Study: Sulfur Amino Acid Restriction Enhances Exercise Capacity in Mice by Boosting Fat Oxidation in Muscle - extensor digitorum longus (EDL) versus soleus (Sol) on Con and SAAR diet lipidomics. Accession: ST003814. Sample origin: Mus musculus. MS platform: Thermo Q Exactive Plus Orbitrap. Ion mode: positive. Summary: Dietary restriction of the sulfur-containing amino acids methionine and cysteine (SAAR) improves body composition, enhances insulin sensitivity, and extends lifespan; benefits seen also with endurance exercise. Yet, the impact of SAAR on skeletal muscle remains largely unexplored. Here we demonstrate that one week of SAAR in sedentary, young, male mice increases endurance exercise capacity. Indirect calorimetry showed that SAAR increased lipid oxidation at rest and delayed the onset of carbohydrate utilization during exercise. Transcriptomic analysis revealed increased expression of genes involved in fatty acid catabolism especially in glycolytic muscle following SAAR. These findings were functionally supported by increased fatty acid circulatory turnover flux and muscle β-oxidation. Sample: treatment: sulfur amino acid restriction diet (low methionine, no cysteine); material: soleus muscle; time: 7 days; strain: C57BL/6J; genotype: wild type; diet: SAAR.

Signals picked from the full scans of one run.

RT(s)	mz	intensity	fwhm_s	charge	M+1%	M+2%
816	739.572	4.0e5	13	1	45	-
818	720.496	7.8e5	8	1	38	15
818	816.551	4.6e5	10	-	-	-
818	752.759	3.2e5	13	-	-	-
818	411.382	3.1e5	10	-	-	-
819	812.521	2.6e6	8	1	56	15
819	707.605	1.9e6	13	1	48	-
819	772.728	1.7e6	14	-	-	-
819	445.366	1.6e6	15	1	30	-
819	429.372	1.4e6	11	-	-	-
819	699.638	1.1e6	8	1	35	-
819	770.510	9.0e5	11	1	47	-
819	802.739	7.5e5	13	-	-	-
819	704.627	7.2e5	14	-	-	-
819	642.316	7.1e5	8	1	34	-
819	553.389	6.4e5	8	1	26	-
819	801.725	5.8e5	14	-	-	-
819	790.573	5.7e5	10	1	63	-
819	746.675	5.1e5	13	1	56	-
819	360.323	3.8e5	7	-	-	-
819	812.555	3.5e5	10	1	48	-
819	659.343	3.2e5	7	-	-	-
821	723.600	2.4e6	13	1	48	12
821	649.302	2.1e6	7	1	30	-
821	822.599	1.8e6	8	1	53	15
821	788.722	1.6e6	14	-	-	-
821	759.670	9.3e5	10	1	46	-
821	413.265	8.1e5	10	1	26	-
821	743.675	7.2e5	14	1	47	-
821	423.361	6.3e5	14	1	45	33
821	647.502	5.9e5	10	1	47	-
821	730.682	5.7e5	14	-	-	-
821	437.434	5.1e5	11	1	24	-
821	384.325	4.5e5	13	-	-	-
821	425.376	4.5e5	11	1	34	32
821	692.333	4.4e5	8	-	-	-
821	516.425	4.4e5	7	-	-	-
821	288.289	4.0e5	14	-	-	-
821	427.392	3.8e5	11	1	35	-
821	399.361	3.8e5	11	-	-	-
822	423.418	1.1e6	8	1	33	-
822	713.654	7.2e5	7	1	67	-
822	742.572	6.8e5	8	1	54	-
822	674.286	6.5e5	6	-	-	-
822	844.582	6.0e5	7	1	45	-
822	747.599	5.5e5	8	-	-	-
822	762.599	4.2e5	8	1	51	-
822	413.376	3.7e5	10	-	-	-
822	864.589	3.2e5	6	-	-	-
822	766.573	3.2e5	6	-	-	-
823	691.313	1.2e6	6	-	-	-
823	677.432	4.4e5	7	-	-	-
825	690.505	1.3e6	10	1	54	-
826	963.904	1.9e6	21	1	65	18
826	690.541	4.9e5	11	1	40	-
826	776.557	4.3e5	11	1	45	-
827	807.309	2.2e6	14	-	-	-
827	805.839	2.0e6	15	1	60	-
827	806.307	5.0e5	11	-	-	-
829	806.824	6.1e5	19	-	-	-
829	817.556	5.2e5	14	2	90	-
829	794.060	4.8e5	10	-	-	-
829	879.657	4.4e5	17	-	-	-
830	807.295	2.3e6	7	1	53	16
830	776.523	7.4e5	12	1	54	-
830	759.229	5.9e5	17	1	47	-
832	764.555	6.7e5	14	1	53	-
832	838.536	6.5e5	11	1	63	-
832	757.896	6.3e5	11	1	51	-
833	757.905	6.9e5	15	1	47	-
833	692.558	5.2e5	12	-	-	-
834	844.525	6.9e5	18	1	48	-
834	759.242	5.0e5	7	-	-	-
834	781.871	3.7e5	8	-	-	-
836	783.270	3.0e5	7	-	-	-
837	804.552	3.0e6	8	1	45	-
837	814.570	1.9e6	11	1	47	-
837	864.620	8.7e5	8	1	51	66
837	384.325	6.8e5	10	-	-	-
837	538.555	4.6e5	10	1	41	-
837	778.572	4.0e5	8	-	-	-
839	766.573	1.1e6	8	1	59	-
839	437.434	6.0e5	26	-	-	-
839	693.684	5.2e5	12	1	49	-
839	402.335	3.8e5	7	-	-	-
839	743.578	3.0e5	8	-	-	-
840	792.553	1.9e6	8	1	54	-
840	814.536	1.8e6	10	1	58	17
840	383.330	6.9e5	10	1	27	-
840	744.552	6.8e5	10	1	54	-
840	890.636	5.8e5	11	1	39	-
840	445.366	5.7e5	14	1	34	-
840	833.345	4.5e5	11	-	-	-
840	831.814	4.1e5	10	1	58	-
840	774.707	3.9e5	28	-	-	-
840	768.551	3.4e5	11	1	59	-
841	369.350	9.4e5	12	1	39	-
841	447.346	7.7e5	11	1	37	-
841	816.588	5.0e5	11	1	58	-
841	783.887	3.5e5	10	-	-	-
841	842.634	3.2e5	10	-	-	-
843	383.351	3.5e5	11	-	-	-
843	717.613	3.3e5	29	1	51	-
843	623.477	3.2e5	8	-	-	-
843	833.356	3.1e5	8	-	-	-
844	694.458	1.9e6	8	1	41	9
844	623.502	1.7e6	11	1	42	-
844	677.431	1.6e6	8	1	50	8
844	512.430	1.5e6	10	1	44	-
844	765.194	4.2e5	11	1	47	-
844	785.287	3.8e5	12	1	46	-
844	717.559	3.2e5	14	-	-	-
845	718.573	1.7e6	12	1	46	16
845	882.598	9.7e5	11	1	58	-
845	734.511	6.4e5	6	-	-	-
845	702.649	4.4e5	25	-	-	-
845	446.362	4.1e5	10	1	36	-
845	763.843	3.6e5	10	-	-	-
845	809.320	3.5e5	10	1	70	-
845	750.599	3.3e5	10	-	-	-
845	696.648	3.3e5	12	-	-	-
845	881.638	3.2e5	10	-	-	-
847	722.511	1.3e6	10	1	40	-
847	642.316	1.2e6	8	1	32	-
847	397.366	9.6e5	10	1	30	-
847	753.586	5.4e5	10	1	47	-
848	458.101	6.8e5	11	1	27	-
848	659.343	4.5e5	8	-	-	-
848	759.671	3.2e5	19	-	-	-
848	705.463	3.2e5	8	1	46	-
850	482.362	4.3e5	8	1	42	-
850	800.722	4.0e5	24	-	-	-
850	668.615	3.1e5	21	-	-	-
851	735.203	5.7e5	12	1	47	-
851	746.510	3.7e5	25	-	-	-
852	733.929	6.5e5	7	1	44	-
852	792.618	5.0e5	6	1	39	44
852	794.566	4.5e5	11	1	56	-
852	870.599	4.4e5	10	1	64	-
855	812.518	2.5e6	11	1	51	11
855	622.540	4.1e5	8	1	44	-
855	552.461	3.4e5	10	1	30	-
857	812.554	2.3e6	10	1	44	12
857	649.518	9.1e5	11	1	46	12
857	631.446	8.5e5	10	1	43	-
859	840.552	1.7e6	10	1	61	-
859	757.622	1.4e6	10	1	50	13
859	674.510	7.3e5	11	1	52	-
859	706.574	3.6e5	10	1	46	-
861	429.372	2.5e6	22	1	31	5
862	795.597	9.2e5	12	-	-	-
862	759.906	5.5e5	11	1	47	-
863	761.257	1.1e6	12	1	47	12
865	733.621	2.2e6	12	1	57	12
865	586.437	1.3e6	11	1	43	-
865	759.921	1.1e6	10	1	48	11
865	771.572	8.1e5	8	2	91	-
866	846.598	1.7e6	11	1	52	15
866	692.521	1.3e6	8	1	55	-
866	798.539	8.1e5	10	1	41	-
866	761.246	7.4e5	10	1	73	-
866	770.593	5.7e5	10	-	-	-
868	793.556	1.9e6	11	-	-	-
868	799.603	6.5e5	15	1	34	-
868	818.636	5.5e5	14	1	60	-
869	728.603	1.4e6	10	1	47	14
869	800.518	4.5e5	10	1	48	-
870	816.553	2.3e6	11	1	51	13
870	823.603	1.7e6	11	1	28	9
870	552.404	1.1e6	8	1	41	-
870	783.635	1.0e6	10	1	51	15
870	561.559	6.0e5	14	1	52	-
870	650.644	5.9e5	17	1	49	-
870	752.538	4.3e5	6	-	-	-
870	541.422	4.1e5	8	1	37	-
870	376.211	3.9e5	44	1	31	-
870	436.268	3.6e5	12	1	18	-
872	563.575	2.0e6	8	1	36	13
872	657.592	1.6e6	12	1	52	14
872	607.390	1.1e6	11	1	49	-
872	814.570	9.3e5	18	1	54	-
872	444.419	5.9e5	8	1	29	-
872	385.273	5.0e5	10	-	-	-
872	266.283	5.0e5	10	-	-	-
872	468.476	4.4e5	11	-	-	-
872	749.184	3.5e5	8	1	43	-
872	697.364	3.1e5	7	-	-	-
872	713.392	3.1e5	7	1	63	-
872	445.366	3.0e5	21	-	-	-
873	804.588	2.8e6	11	1	51	-
873	665.654	2.6e6	14	1	57	-
873	860.614	1.7e6	10	1	69	21
873	723.600	1.5e6	10	1	55	12
873	537.878	1.4e6	8	1	16	-
873	396.383	1.3e6	8	1	31	-
873	517.472	1.1e6	7	1	36	-
873	713.654	1.1e6	11	-	-	-
873	358.200	1.0e6	10	1	29	-
873	597.936	1.0e6	10	1	20	-
873	505.472	1.0e6	7	-	-	-
873	730.538	9.8e5	10	1	52	-
873	413.265	9.2e5	7	1	25	-
873	451.450	8.9e5	10	1	35	-
873	788.722	8.4e5	10	-	-	-
873	463.425	7.8e5	7	-	-	-
873	607.507	7.5e5	11	1	49	-
873	772.727	7.2e5	8	1	53	-
873	789.726	6.9e5	8	-	-	-
873	404.315	6.8e5	7	-	-	-
873	707.605	6.2e5	10	1	48	-
873	667.612	6.0e5	10	-	-	-
873	491.456	5.9e5	6	-	-	-
873	663.452	5.9e5	11	1	40	-
873	717.613	5.8e5	10	1	49	-
873	702.649	5.4e5	11	1	53	-
873	425.377	5.2e5	10	1	33	-
873	802.738	4.8e5	10	1	75	-
873	729.649	4.4e5	12	1	74	-
873	800.722	4.4e5	10	1	42	-
873	364.260	4.3e5	8	-	-	-
873	759.672	4.0e5	7	-	-	-
873	552.571	3.9e5	10	1	46	-
873	423.361	3.9e5	8	-	-	-
873	288.289	3.8e5	10	-	-	-
873	786.743	3.7e5	6	-	-	-
873	458.362	3.7e5	7	-	-	-
873	865.641	3.5e5	7	-	-	-
873	447.346	3.5e5	8	-	-	-
873	669.333	3.5e5	10	-	-	-
873	666.598	3.4e5	7	-	-	-
873	482.492	3.2e5	10	-	-	-
873	360.323	3.2e5	6	-	-	-
873	535.544	3.2e5	7	3	72	-
873	405.318	3.1e5	6	-	-	-
873	746.677	3.1e5	10	-	-	-
873	758.713	3.0e5	10	-	-	-
873	732.589	3.0e5	11	1	68	-
875	531.407	2.5e6	11	1	41	-
875	641.302	2.0e6	8	1	29	-
875	698.263	1.5e6	7	1	36	-
875	770.605	1.4e6	8	1	65	20
875	683.607	8.5e5	14	1	49	-
875	478.315	5.7e5	12	-	-	-
875	665.595	4.6e5	11	-	-	-
875	668.615	4.2e5	10	-	-	-
875	465.466	4.1e5	8	-	-	-
875	699.603	4.0e5	11	1	45	-
875	501.429	4.0e5	6	-	-	-
875	279.158	4.0e5	11	-	-	-
875	746.510	3.9e5	6	-	-	-
875	394.221	3.8e5	43	-	-	-
875	411.361	3.3e5	8	-	-	-
875	258.278	3.2e5	7	-	-	-
875	427.392	3.1e5	8	-	-	-
875	636.628	3.1e5	7	-	-	-
875	553.389	3.1e5	7	-	-	-
876	752.548	1.7e6	7	1	17	76
876	798.599	1.4e6	14	-	-	-
876	769.557	6.0e5	10	-	-	-
876	804.552	5.8e5	10	1	60	-
876	780.588	3.1e5	8	-	-	-
877	872.556	9.4e5	14	1	52	-
877	892.653	8.2e5	18	1	47	-
877	538.518	7.0e5	8	-	-	-
877	520.508	6.2e5	6	-	-	-
881	833.822	1.5e6	6	1	80	24
881	836.373	1.3e6	14	1	32	-
881	834.323	4.2e5	8	-	-	-
883	833.833	2.3e6	15	1	33	16
883	835.359	1.2e6	7	-	-	-
883	845.585	6.8e5	12	2	101	-
883	951.712	3.8e5	12	1	88	-
884	785.897	5.1e5	12	1	51	-
884	834.872	4.5e5	11	1	61	-
884	822.095	3.9e5	12	-	-	-
884	809.862	3.0e5	6	-	-	-
886	835.379	1.5e6	12	-	-	-
886	814.612	8.1e5	8	-	-	-
886	787.310	4.4e5	10	1	56	-
887	809.651	7.5e5	17	-	-	-
887	811.339	3.4e5	7	-	-	-
888	832.583	2.2e6	8	1	43	-
888	647.457	6.2e5	10	1	37	-
888	807.607	3.0e5	14	-	-	-
890	752.559	2.9e6	7	1	63	16
890	445.367	7.7e5	11	1	27	-
891	426.335	3.2e5	10	-	-	-
893	820.584	2.0e6	11	1	56	-
893	465.466	6.4e5	24	1	41	-
894	495.403	1.2e6	10	1	28	-
894	791.834	8.2e5	10	1	60	-
894	556.492	7.4e5	11	1	33	-
894	772.584	6.0e5	10	1	47	-
894	797.649	5.2e5	11	1	39	-
894	580.602	4.3e5	14	1	57	-
894	396.419	3.2e5	8	1	21	-
895	791.847	9.8e5	12	1	50	-
895	840.627	5.8e5	10	-	-	-
895	865.641	4.1e5	12	1	79	-
895	893.672	3.3e5	11	-	-	-
895	891.657	3.2e5	8	-	-	-
895	310.310	3.0e5	7	-	-	-
897	624.417	9.8e5	10	1	46	-
897	793.267	9.6e5	12	1	48	16
897	439.250	7.5e5	10	-	-	-
897	694.495	6.3e5	10	1	60	-
897	806.603	4.5e5	18	-	-	-
897	708.510	4.0e5	10	1	46	-
898	762.543	2.8e6	11	1	46	11
898	909.668	1.0e6	11	1	50	-
898	879.657	6.7e5	12	1	59	-
898	475.377	5.1e5	12	1	41	-
898	894.670	3.5e5	10	-	-	-
898	680.478	3.0e5	10	1	55	-
899	795.605	9.8e5	24	-	-	-
899	934.732	8.0e5	18	1	70	-
899	625.575	6.5e5	12	1	35	-
899	778.575	6.5e5	12	1	72	-
899	676.526	6.5e5	11	1	45	-
899	627.533	5.2e5	11	1	45	-
899	603.534	3.8e5	11	1	44	-
901	545.456	3.8e5	11	1	38	-
902	540.461	1.9e6	10	1	36	-
902	738.543	4.8e5	12	1	45	-
902	791.539	3.2e5	14	-	-	-
902	547.399	3.2e5	10	1	36	-
904	796.619	2.3e6	10	1	60	13
904	773.633	8.4e5	10	-	-	-
904	311.257	4.3e5	10	-	-	-
905	960.748	1.1e6	17	1	74	-
905	630.508	6.3e5	11	1	42	-
905	429.372	6.0e5	49	1	36	-
905	732.553	4.3e5	12	1	51	-
905	766.534	3.1e5	15	-	-	-
906	784.583	1.2e6	11	1	50	-
906	647.458	1.1e6	8	1	53	11
906	790.536	6.7e5	15	-	-	-
906	822.599	6.3e5	14	1	57	-
906	791.344	5.6e5	11	-	-	-
906	754.618	4.8e5	10	1	58	-
906	910.733	3.8e5	11	1	55	-
906	678.675	3.3e5	8	-	-	-
906	732.590	3.2e5	10	-	-	-
908	632.524	1.2e6	11	1	40	-
908	870.596	1.1e6	10	1	50	15
908	788.723	9.2e5	11	1	53	-
908	479.409	7.3e5	8	1	30	-
908	510.393	4.6e5	10	1	40	-
908	840.586	3.6e5	7	1	42	-
908	561.450	3.2e5	10	1	33	-
909	858.596	2.7e6	10	1	52	12
909	764.559	1.1e6	11	1	53	-
909	724.524	5.9e5	10	1	43	-
911	547.345	2.8e6	10	1	30	8
911	770.604	1.8e6	11	1	47	-
911	794.602	1.8e6	17	-	-	-
911	704.558	1.7e6	10	1	56	15
911	662.571	5.0e5	10	1	37	-
911	636.555	4.7e5	10	1	39	-
911	664.587	3.1e5	10	-	-	-
912	659.477	1.5e6	10	1	46	10
912	650.571	9.8e5	11	1	50	-
912	580.493	8.3e5	10	1	46	-
912	754.563	7.5e5	6	-	-	-
912	585.448	4.2e5	8	1	38	-
912	507.404	3.1e5	13	-	-	-
913	789.326	5.5e5	12	1	49	-
913	826.572	4.4e5	10	1	54	-
913	799.603	3.6e5	7	2	104	-
913	787.900	3.1e5	10	1	81	-
913	842.603	3.0e5	10	1	59	-
915	761.652	1.8e6	11	1	51	16
915	445.367	8.4e5	11	1	35	-
915	846.667	6.4e5	12	1	43	-
915	884.612	4.9e5	10	-	-	-
916	772.621	2.9e6	12	1	46	13
916	754.575	9.2e5	7	-	-	-
916	787.915	5.0e5	10	-	-	-
916	702.234	3.3e5	12	1	39	66
917	656.524	9.6e5	12	1	50	-
917	833.650	7.3e5	12	-	-	-
917	692.691	6.0e5	14	1	47	-
917	828.549	5.4e5	14	1	71	-
917	536.467	4.6e5	8	-	-	-
917	495.404	4.5e5	10	-	-	-
919	756.634	1.1e6	11	1	57	14
919	805.677	7.3e5	12	1	53	-
919	617.430	4.2e5	8	1	45	-
919	846.636	3.9e5	11	1	59	-
920	850.631	2.7e6	19	1	53	16
920	779.568	1.9e6	6	-	-	-
920	493.497	3.8e5	26	-	-	-
920	279.158	3.7e5	42	-	-	-
922	782.569	2.4e6	11	1	43	-
922	758.569	1.6e6	17	1	45	-
922	860.613	8.8e5	11	1	63	-
922	603.607	5.8e5	11	1	49	-
922	311.257	4.0e5	11	-	-	-
922	510.524	3.1e5	26	1	41	-
923	831.694	3.1e6	10	1	57	14
